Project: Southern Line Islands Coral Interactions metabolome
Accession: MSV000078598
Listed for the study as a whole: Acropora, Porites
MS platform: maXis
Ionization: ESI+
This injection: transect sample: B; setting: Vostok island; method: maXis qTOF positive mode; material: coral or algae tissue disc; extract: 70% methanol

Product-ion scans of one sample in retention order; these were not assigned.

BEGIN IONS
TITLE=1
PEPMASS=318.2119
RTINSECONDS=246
138.023 198
149.996 246
159.113 219
170.926 267
187.023 187
189.911 203
205.131 999
212.165 267
214.922 187
231.097 219
232.100 219
244.051 310
245.889 256
254.013 214
255.876 320
261.191 251
270.923 198
291.931 219
END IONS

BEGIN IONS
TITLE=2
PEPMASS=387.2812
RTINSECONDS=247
178.120 182
205.131 999
206.133 148
END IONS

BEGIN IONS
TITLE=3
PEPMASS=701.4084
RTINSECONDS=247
208.108 615
218.032 903
241.069 999
263.144 711
355.064 807
413.276 576
433.949 403
442.775 615
461.300 749
512.778 480
547.282 519
551.691 615
558.993 538
571.861 442
600.492 826
604.748 653
654.983 480
695.311 730
END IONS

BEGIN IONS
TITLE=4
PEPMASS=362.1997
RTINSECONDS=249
102.069 173
129.106 210
130.087 154
156.072 135
156.140 999
174.149 150
183.148 559
202.128 176
209.103 143
243.871 188
251.031 176
256.902 143
264.020 150
290.000 139
293.866 158
312.059 176
319.852 150
360.205 139
END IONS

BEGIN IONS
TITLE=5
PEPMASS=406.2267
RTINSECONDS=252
113.074 953
145.081 830
153.080 722
205.129 707
227.171 630
236.181 630
240.874 707
259.024 645
301.271 615
307.829 815
309.921 661
326.381 830
336.917 615
347.098 630
362.900 645
382.895 784
403.204 999
403.719 691
END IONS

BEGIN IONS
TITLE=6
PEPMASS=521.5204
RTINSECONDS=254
136.052 897
140.140 877
193.083 775
228.172 795
237.148 897
248.954 714
301.006 999
301.192 734
304.990 714
358.112 836
366.846 795
367.277 958
392.930 754
405.820 897
406.988 836
422.348 897
428.238 856
464.760 918
END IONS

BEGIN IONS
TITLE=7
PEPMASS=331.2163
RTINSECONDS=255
116.046 654
140.133 654
163.074 581
165.019 618
196.936 872
224.873 636
231.031 618
238.935 599
242.930 672
249.846 963
258.960 854
263.092 727
268.165 690
270.920 999
273.136 599
281.892 727
286.138 618
329.199 817
END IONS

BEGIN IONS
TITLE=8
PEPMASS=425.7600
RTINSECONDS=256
140.142 974
166.084 999
177.112 555
195.099 481
205.130 604
241.063 506
268.071 678
296.215 592
340.963 493
368.854 493
372.352 703
376.928 604
380.857 617
383.873 592
393.857 654
407.125 629
407.876 493
409.485 666
END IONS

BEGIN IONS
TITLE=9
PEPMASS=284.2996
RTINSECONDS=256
120.025 188
162.926 172
182.099 192
184.113 380
185.119 759
186.082 160
186.121 160
186.916 216
198.126 328
198.175 160
199.130 160
207.050 160
208.163 188
212.143 428
215.880 180
240.175 999
241.177 160
242.927 204
END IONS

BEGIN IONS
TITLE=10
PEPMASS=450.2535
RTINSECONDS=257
122.063 729
124.081 856
133.089 951
134.086 698
166.087 872
185.092 872
190.061 999
200.138 714
215.059 698
227.055 856
270.861 666
338.878 745
382.868 793
401.143 904
403.890 729
407.100 714
430.192 936
448.198 745
END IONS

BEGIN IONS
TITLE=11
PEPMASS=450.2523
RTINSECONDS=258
97.065 515
131.079 515
144.073 999
158.964 462
166.087 580
184.886 494
240.210 440
280.306 451
282.129 515
319.883 462
358.917 537
375.935 537
377.651 613
395.878 494
396.373 548
434.902 537
447.237 451
448.210 602
END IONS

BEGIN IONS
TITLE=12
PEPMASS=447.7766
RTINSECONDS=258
113.066 605
133.086 999
143.072 605
144.078 718
166.089 577
167.086 563
177.113 605
277.107 676
343.835 774
348.018 549
366.891 760
371.346 760
389.834 605
391.274 577
393.802 577
399.175 732
428.134 549
445.282 619
END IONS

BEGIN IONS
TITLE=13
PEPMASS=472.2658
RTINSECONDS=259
133.085 952
144.077 999
197.086 494
244.041 529
295.865 458
333.390 458
335.961 552
365.924 588
384.302 482
384.903 482
397.853 646
404.947 517
407.852 529
412.879 740
413.272 564
414.268 517
418.846 482
470.735 623
END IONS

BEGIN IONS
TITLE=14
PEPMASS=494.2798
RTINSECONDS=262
116.048 704
159.095 590
160.109 901
166.086 704
177.111 655
181.045 671
241.078 704
256.997 999
327.220 704
339.106 753
352.854 704
358.161 655
388.814 884
444.850 671
450.865 704
455.849 671
491.269 917
492.238 737
END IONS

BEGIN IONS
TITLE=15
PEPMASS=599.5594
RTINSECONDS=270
140.147 999
166.092 965
222.145 586
328.163 620
416.762 672
417.880 809
438.792 534
446.959 534
461.411 620
463.756 672
465.245 586
474.867 637
478.931 826
487.404 637
498.803 517
510.257 637
526.483 551
558.160 792
END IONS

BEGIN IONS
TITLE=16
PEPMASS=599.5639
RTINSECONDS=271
113.081 999
160.113 680
213.143 723
288.141 659
308.919 765
309.123 786
377.198 765
415.358 638
417.116 574
424.440 914
446.034 744
460.410 808
461.423 616
471.775 680
487.401 723
504.742 765
505.283 701
552.761 786
END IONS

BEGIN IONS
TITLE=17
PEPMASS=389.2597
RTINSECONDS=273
113.062 932
133.105 816
140.914 849
149.022 782
165.154 666
167.034 666
200.969 616
205.130 816
211.059 632
214.971 716
224.909 649
249.962 732
273.899 999
279.062 649
288.087 666
309.900 716
346.908 866
350.871 683
END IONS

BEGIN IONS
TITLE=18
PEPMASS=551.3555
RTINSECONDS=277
119.955 724
210.114 568
220.919 689
227.112 585
229.159 724
265.989 740
319.233 654
372.844 740
399.120 671
399.383 999
416.840 706
442.967 689
453.938 603
458.773 792
467.842 895
482.764 671
491.911 637
549.345 775
END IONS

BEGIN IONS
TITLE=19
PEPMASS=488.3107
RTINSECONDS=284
121.061 666
160.028 841
163.036 666
195.066 807
267.146 876
285.070 754
285.098 701
289.126 736
328.910 999
395.273 807
402.811 911
415.269 771
431.283 684
450.848 771
456.261 841
470.293 789
471.150 789
486.271 754
END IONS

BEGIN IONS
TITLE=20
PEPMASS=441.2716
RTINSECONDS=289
196.121 841
244.042 719
265.175 946
318.906 859
323.321 999
337.908 771
344.943 859
345.013 719
345.379 736
353.876 806
358.869 876
364.011 736
366.366 719
369.194 701
369.362 876
375.874 719
386.780 876
407.896 789
END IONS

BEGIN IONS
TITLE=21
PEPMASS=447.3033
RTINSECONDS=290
82.069 946
140.140 660
209.933 999
210.135 731
246.195 750
249.111 714
279.904 696
307.365 857
309.112 696
319.236 731
326.877 999
336.129 731
341.231 731
344.832 714
346.053 803
364.831 678
412.871 750
440.228 857
END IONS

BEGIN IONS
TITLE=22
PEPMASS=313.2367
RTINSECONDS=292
111.075 494
125.097 505
140.142 597
149.061 494
158.040 563
185.123 907
198.126 712
212.142 494
213.146 494
226.126 586
230.937 574
237.075 505
238.158 827
256.905 574
259.912 735
267.921 505
268.204 999
294.921 540
END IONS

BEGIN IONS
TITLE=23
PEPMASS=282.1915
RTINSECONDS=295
98.964 144
124.004 167
125.056 140
127.998 194
149.957 187
168.080 140
173.131 148
184.112 999
185.115 198
208.094 152
210.126 152
211.082 253
211.915 229
212.142 338
217.031 152
224.936 148
241.919 155
268.204 148
END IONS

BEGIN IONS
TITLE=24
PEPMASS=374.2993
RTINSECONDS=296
91.062 403
130.142 440
135.122 440
144.104 412
148.974 486
149.127 458
153.166 431
177.161 999
197.047 431
222.944 431
226.132 440
262.163 403
263.124 385
264.217 394
271.077 467
273.847 522
276.855 367
294.197 367
END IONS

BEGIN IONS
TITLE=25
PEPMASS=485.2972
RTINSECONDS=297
93.066 441
185.125 351
335.961 369
339.267 387
374.810 477
376.909 405
394.917 360
403.822 378
412.293 468
413.285 396
424.432 648
426.312 351
430.366 504
431.312 423
448.316 999
457.243 360
464.872 369
471.288 477
END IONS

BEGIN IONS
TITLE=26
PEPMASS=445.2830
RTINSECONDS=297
137.059 778
138.130 643
139.072 999
140.142 677
241.155 660
257.195 660
278.859 609
299.051 677
325.253 694
335.217 694
337.367 863
345.191 847
356.907 728
377.044 847
396.897 626
404.070 863
405.027 660
407.900 914
END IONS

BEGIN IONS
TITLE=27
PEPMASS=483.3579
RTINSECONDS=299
109.099 251
137.939 310
144.892 240
146.092 345
201.164 257
216.899 240
217.122 263
228.154 304
241.057 228
241.156 257
249.029 263
293.239 245
312.825 280
319.261 234
350.898 240
412.286 999
413.041 310
428.852 251
END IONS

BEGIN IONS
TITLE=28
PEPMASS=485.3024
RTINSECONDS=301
227.185 309
228.178 329
305.136 295
323.113 342
363.336 282
372.851 302
386.420 422
398.310 295
410.436 362
412.280 999
413.251 302
413.286 503
424.264 275
432.317 309
439.105 275
448.297 382
467.321 362
469.811 302
END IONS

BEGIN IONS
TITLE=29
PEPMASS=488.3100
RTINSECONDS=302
107.072 341
123.114 366
214.167 341
257.122 358
315.846 416
327.947 383
370.059 325
371.296 358
410.842 549
413.266 999
414.269 624
419.840 366
428.853 433
430.733 341
443.415 358
450.239 333
452.268 425
471.288 341
END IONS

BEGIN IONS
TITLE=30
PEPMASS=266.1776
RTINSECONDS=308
98.982 745
105.069 745
122.986 525
127.014 474
129.071 999
153.058 931
154.940 847
156.968 474
158.110 914
194.882 898
194.916 525
198.094 525
212.115 457
220.126 643
234.940 559
239.108 677
241.134 593
247.154 525
END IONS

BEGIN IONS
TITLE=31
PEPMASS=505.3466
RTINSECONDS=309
165.059 727
209.134 872
231.136 927
253.198 708
289.136 690
291.948 708
327.136 963
337.122 854
345.368 727
360.768 818
378.905 763
381.836 781
383.019 999
384.122 727
393.853 781
449.382 999
455.538 763
472.840 708
END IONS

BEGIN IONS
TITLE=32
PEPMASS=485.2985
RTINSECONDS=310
115.077 189
147.099 157
158.082 208
174.125 160
197.069 166
337.246 474
354.819 173
356.140 189
389.378 173
409.251 147
410.036 183
412.282 999
413.286 205
430.292 237
431.297 285
441.364 173
449.302 211
468.307 157
END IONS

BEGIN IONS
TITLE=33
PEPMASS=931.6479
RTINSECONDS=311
295.208 162
312.226 133
412.284 177
413.292 162
414.300 133
417.469 126
430.295 494
431.303 335
448.299 426
449.019 141
449.333 195
466.316 999
468.319 162
533.263 159
703.315 130
710.018 130
775.473 133
837.598 159
END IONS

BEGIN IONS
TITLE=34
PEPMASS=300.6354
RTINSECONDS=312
69.031 574
135.055 485
135.113 534
149.119 554
159.879 623
170.013 514
175.096 504
179.082 643
183.024 554
203.094 999
207.099 514
228.996 495
230.126 583
235.118 504
244.134 939
248.931 504
253.189 564
258.112 564
END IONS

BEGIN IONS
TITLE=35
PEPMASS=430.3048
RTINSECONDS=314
147.125 431
157.099 431
158.082 543
159.117 743
173.129 727
209.131 567
213.167 431
225.163 448
227.141 623
227.179 440
229.160 480
241.196 536
243.174 408
253.205 488
319.244 999
337.253 631
354.007 431
412.286 616
END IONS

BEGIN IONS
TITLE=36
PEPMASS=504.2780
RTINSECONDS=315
181.058 886
190.051 773
209.132 792
231.088 811
250.180 792
307.205 773
338.714 999
378.104 848
382.813 924
386.017 943
412.299 811
417.247 905
429.046 754
434.671 811
444.834 811
478.283 829
486.250 943
489.297 886
END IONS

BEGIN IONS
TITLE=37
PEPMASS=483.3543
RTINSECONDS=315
114.054 276
147.124 484
209.131 417
227.145 288
228.145 282
229.162 313
237.162 300
267.140 294
277.141 264
277.220 270
295.253 319
334.868 282
337.250 932
375.350 270
406.703 294
412.285 999
450.240 264
468.734 343
END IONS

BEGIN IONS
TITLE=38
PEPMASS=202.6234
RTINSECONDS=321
115.070 405
116.950 396
119.006 396
119.087 362
128.984 301
132.965 301
137.098 293
140.067 448
142.972 448
151.046 370
157.018 568
169.016 422
173.058 370
181.015 396
182.018 336
183.067 413
191.061 319
201.080 999
END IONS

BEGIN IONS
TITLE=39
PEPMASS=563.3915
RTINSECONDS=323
184.070 561
218.199 684
221.179 999
291.112 547
298.200 602
300.126 630
312.062 712
331.710 630
354.198 575
355.075 561
390.035 643
402.895 698
408.982 602
415.127 547
418.504 561
442.151 657
456.422 561
475.957 670
END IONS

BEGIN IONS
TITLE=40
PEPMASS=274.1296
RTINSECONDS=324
111.081 405
122.070 327
126.967 413
138.098 388
146.059 586
150.013 379
152.021 431
171.108 327
183.070 439
184.062 344
198.931 999
198.963 370
201.085 319
214.155 379
215.077 319
219.091 379
234.951 939
251.110 362
END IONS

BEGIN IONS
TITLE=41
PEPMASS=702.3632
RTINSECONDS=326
119.084 226
144.076 231
187.150 247
246.235 215
251.232 231
261.039 215
262.251 999
263.258 419
264.271 360
265.178 290
280.263 220
281.264 285
282.273 236
302.935 242
350.652 231
376.260 226
431.311 220
481.841 242
END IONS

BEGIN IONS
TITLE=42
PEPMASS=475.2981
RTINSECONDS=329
153.097 397
169.044 438
200.065 377
220.132 459
249.136 387
250.175 999
266.103 510
287.129 387
294.299 438
298.909 459
339.057 387
374.813 408
394.825 459
405.207 448
429.275 418
431.241 469
447.818 387
469.319 408
END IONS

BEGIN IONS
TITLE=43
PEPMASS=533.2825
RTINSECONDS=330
214.012 692
265.191 692
266.151 769
274.179 653
343.901 864
344.858 807
347.253 653
353.962 999
356.174 864
367.006 864
371.212 672
374.914 672
410.255 672
421.334 653
433.961 672
445.282 730
453.963 711
461.069 769
END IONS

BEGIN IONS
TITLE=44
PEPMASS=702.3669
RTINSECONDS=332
111.117 223
136.079 320
233.241 212
245.221 233
246.229 255
260.239 451
262.252 999
263.256 304
264.262 212
280.257 440
281.267 239
282.268 228
283.143 201
437.184 288
549.649 217
613.766 223
699.353 320
700.353 369
END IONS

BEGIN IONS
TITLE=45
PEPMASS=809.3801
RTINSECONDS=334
126.036 155
262.257 222
288.084 170
349.122 170
350.040 999
351.041 263
368.050 237
392.051 166
512.096 537
530.101 270
531.099 204
596.281 155
629.287 174
647.299 248
734.447 178
791.345 166
792.340 181
809.372 270
END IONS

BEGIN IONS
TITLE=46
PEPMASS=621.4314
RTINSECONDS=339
100.112 981
132.991 906
133.062 795
154.087 999
318.242 851
398.870 721
413.114 944
419.816 685
423.781 721
458.807 721
466.891 740
475.805 759
477.878 721
501.292 740
519.153 721
553.108 814
572.509 685
587.102 685
END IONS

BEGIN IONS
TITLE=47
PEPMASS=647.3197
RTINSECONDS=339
150.032 208
233.184 256
254.035 235
262.249 726
264.249 230
270.073 224
350.042 828
351.189 219
368.050 999
368.101 272
369.058 406
369.661 224
412.653 235
428.860 240
445.287 230
463.547 240
483.319 214
573.204 256
END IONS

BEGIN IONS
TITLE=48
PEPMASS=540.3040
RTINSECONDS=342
133.099 346
193.128 354
194.089 370
221.217 330
249.111 472
262.254 999
333.183 299
351.107 362
354.809 370
402.136 362
443.831 409
447.890 354
449.851 378
462.806 330
475.306 409
507.478 401
537.358 425
538.360 330
END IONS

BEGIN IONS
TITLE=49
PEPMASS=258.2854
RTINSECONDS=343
91.051 451
99.993 408
106.073 440
121.975 505
133.086 999
144.062 419
147.107 408
154.935 398
161.122 698
164.973 483
174.136 537
195.116 548
209.884 430
216.932 430
217.941 419
230.145 408
234.102 548
250.016 559
END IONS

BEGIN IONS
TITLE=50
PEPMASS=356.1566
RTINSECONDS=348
132.024 326
147.037 365
156.035 618
157.038 270
158.995 500
188.050 286
190.094 314
194.097 645
219.052 701
228.058 701
237.066 326
275.054 331
275.120 999
277.143 859
291.046 292
293.056 814
294.058 292
311.073 275
END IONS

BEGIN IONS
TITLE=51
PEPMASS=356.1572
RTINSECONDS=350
95.048 324
143.017 318
147.031 301
156.036 290
161.072 307
170.081 278
182.035 272
194.100 301
228.057 630
237.059 295
244.225 329
253.025 329
257.924 272
275.120 999
276.128 301
277.147 352
320.907 414
347.655 352
END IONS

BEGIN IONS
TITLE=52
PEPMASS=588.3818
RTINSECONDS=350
104.107 380
173.132 429
184.072 999
277.101 339
277.177 305
288.919 347
294.938 429
307.177 503
315.153 363
320.251 694
321.142 371
322.166 339
324.145 322
351.413 305
431.254 371
436.195 322
453.426 339
588.376 528
END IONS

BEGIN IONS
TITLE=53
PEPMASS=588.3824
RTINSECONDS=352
104.106 255
108.091 206
124.856 244
165.088 233
184.074 999
289.163 472
290.172 288
293.146 299
293.176 212
298.180 223
321.266 293
322.291 223
333.118 228
344.090 217
356.140 239
370.817 223
417.206 244
434.940 217
END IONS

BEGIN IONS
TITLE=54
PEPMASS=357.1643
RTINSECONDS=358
147.029 470
156.035 428
167.093 338
170.997 375
171.089 370
183.040 349
191.021 518
210.051 333
228.053 602
237.059 291
268.142 322
275.045 444
276.128 999
277.134 571
293.054 772
311.061 497
315.164 375
333.248 338
END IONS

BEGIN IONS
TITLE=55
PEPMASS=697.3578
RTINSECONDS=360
132.008 749
137.105 838
155.101 874
261.220 999
285.216 785
333.670 856
339.186 821
358.175 874
358.224 731
403.010 945
437.198 927
455.096 731
517.761 785
520.155 910
554.784 838
563.037 749
647.810 785
695.326 767
END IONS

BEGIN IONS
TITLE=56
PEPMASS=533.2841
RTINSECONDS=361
104.061 610
112.082 695
132.099 678
161.132 660
185.038 999
203.145 762
289.169 695
293.180 762
321.252 711
329.906 745
350.934 610
359.830 644
371.833 627
373.877 898
385.160 644
422.965 898
431.865 711
444.916 660
END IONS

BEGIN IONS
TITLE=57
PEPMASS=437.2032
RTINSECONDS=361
86.954 736
124.936 718
165.169 736
169.028 788
183.083 736
189.118 806
234.915 788
249.107 999
262.159 823
286.320 876
305.131 771
321.102 964
339.134 753
354.834 806
376.225 806
381.848 929
407.176 823
435.267 946
END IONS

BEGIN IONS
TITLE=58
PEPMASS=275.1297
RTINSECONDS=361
98.977 392
105.071 455
118.027 464
131.003 410
137.060 473
137.084 401
138.020 410
147.032 446
149.015 392
156.036 937
157.068 401
174.932 446
185.051 419
216.943 669
234.951 642
235.025 437
256.063 437
273.168 999
END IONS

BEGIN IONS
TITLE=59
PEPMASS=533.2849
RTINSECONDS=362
104.107 999
110.032 392
133.101 392
201.122 467
203.094 373
235.129 457
240.920 420
243.156 411
261.989 373
277.130 411
287.236 420
293.139 420
320.250 430
402.311 373
442.933 411
467.281 439
489.137 402
531.272 402
END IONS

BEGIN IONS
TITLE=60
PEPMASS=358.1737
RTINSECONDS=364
156.036 460
181.080 434
190.957 460
191.038 460
196.110 452
209.172 434
210.966 478
219.053 452
237.064 938
261.004 434
268.133 426
277.137 999
293.054 625
313.155 573
317.183 443
325.156 452
339.398 434
342.185 452
END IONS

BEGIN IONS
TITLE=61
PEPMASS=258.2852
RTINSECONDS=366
107.086 449
118.919 362
118.939 319
121.100 391
123.119 369
129.018 340
136.924 420
139.018 311
143.053 391
144.942 319
150.946 999
154.050 319
168.957 709
179.151 369
186.971 586
199.145 362
203.023 405
229.065 333
END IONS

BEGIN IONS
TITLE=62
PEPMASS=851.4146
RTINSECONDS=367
261.075 87
290.684 136
306.162 98
389.151 95
425.318 110
435.912 90
437.060 95
437.192 999
438.192 431
438.259 87
555.117 105
576.554 128
593.246 95
603.201 110
682.236 139
732.247 100
752.114 113
808.011 131
END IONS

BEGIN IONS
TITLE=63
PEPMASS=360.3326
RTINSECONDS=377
120.086 783
139.039 799
143.082 733
147.029 816
164.991 999
181.114 866
186.090 883
193.053 766
217.048 832
219.896 883
225.088 983
245.016 683
246.220 733
271.156 700
283.019 666
315.163 666
318.888 799
351.025 666
END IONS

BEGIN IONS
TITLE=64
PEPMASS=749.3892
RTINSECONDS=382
165.121 214
167.112 243
207.093 214
246.195 202
327.191 214
377.265 237
425.315 231
437.198 277
453.155 214
548.251 219
550.243 225
561.292 243
570.259 254
595.751 225
610.006 277
658.166 248
699.164 225
749.380 999
END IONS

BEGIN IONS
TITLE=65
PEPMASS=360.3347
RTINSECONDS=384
95.083 745
112.996 793
119.022 666
177.005 840
198.966 650
216.053 713
225.130 729
228.181 618
267.117 808
272.232 729
291.163 634
325.375 666
328.286 634
335.150 999
339.909 698
342.313 713
355.187 936
358.741 713
END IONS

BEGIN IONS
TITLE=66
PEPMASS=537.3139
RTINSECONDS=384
104.109 296
105.108 270
133.085 181
158.809 192
179.106 159
182.083 226
193.081 159
210.114 163
226.950 166
250.183 166
289.155 218
294.132 189
347.157 174
374.163 166
412.693 170
534.341 204
535.293 181
537.306 999
END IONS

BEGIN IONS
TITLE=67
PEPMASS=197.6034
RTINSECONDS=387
106.042 398
119.086 398
121.104 433
129.064 999
138.947 451
147.074 389
155.074 460
156.077 884
156.962 999
159.073 380
163.091 504
165.085 407
168.083 831
171.976 398
174.966 416
174.990 389
177.079 716
186.094 813
END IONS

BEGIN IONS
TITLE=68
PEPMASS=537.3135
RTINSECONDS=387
135.115 725
172.132 806
173.139 757
192.111 757
199.148 709
218.085 789
238.158 709
255.115 789
291.166 741
313.801 709
350.130 870
354.876 757
370.836 757
373.255 741
406.482 725
476.226 725
535.282 999
535.362 725
END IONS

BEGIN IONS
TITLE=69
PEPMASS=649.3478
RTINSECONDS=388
98.986 192
104.104 200
107.091 224
119.087 184
123.081 302
135.118 192
161.127 216
167.119 228
171.123 265
301.147 196
365.224 208
386.298 220
389.304 999
390.303 428
391.324 188
425.259 249
550.273 212
588.858 188
END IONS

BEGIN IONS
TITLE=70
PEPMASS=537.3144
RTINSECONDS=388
139.030 456
161.128 427
163.117 446
199.101 427
225.106 417
236.141 504
261.056 436
270.311 533
283.113 407
312.941 456
317.213 533
333.187 466
343.134 407
350.980 456
364.996 514
393.234 524
411.243 621
535.283 999
END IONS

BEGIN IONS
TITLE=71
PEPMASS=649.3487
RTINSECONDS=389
45.912 184
107.090 226
142.865 217
155.012 280
159.125 196
173.024 188
173.079 247
205.124 213
297.923 201
298.260 184
315.253 313
347.220 222
387.287 184
389.303 999
390.263 196
390.305 364
446.930 184
505.874 222
END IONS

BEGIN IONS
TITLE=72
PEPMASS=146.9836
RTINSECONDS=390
98.986 345
105.040 300
129.965 281
131.960 545
133.071 372
134.102 999
134.942 236
END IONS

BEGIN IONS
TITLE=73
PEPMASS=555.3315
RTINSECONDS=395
139.108 87
177.013 109
199.101 85
233.088 263
238.935 83
239.234 88
265.970 87
275.258 94
289.153 999
293.174 143
298.157 81
307.163 103
313.268 117
335.870 90
365.159 87
377.129 83
409.896 92
442.955 90
END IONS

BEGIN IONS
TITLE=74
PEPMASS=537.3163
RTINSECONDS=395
106.075 952
109.101 921
111.085 999
137.063 858
173.097 687
185.041 702
242.282 765
258.963 702
294.190 796
300.678 687
303.171 796
310.177 733
315.269 702
318.064 780
379.196 687
431.436 811
461.035 687
491.258 733
END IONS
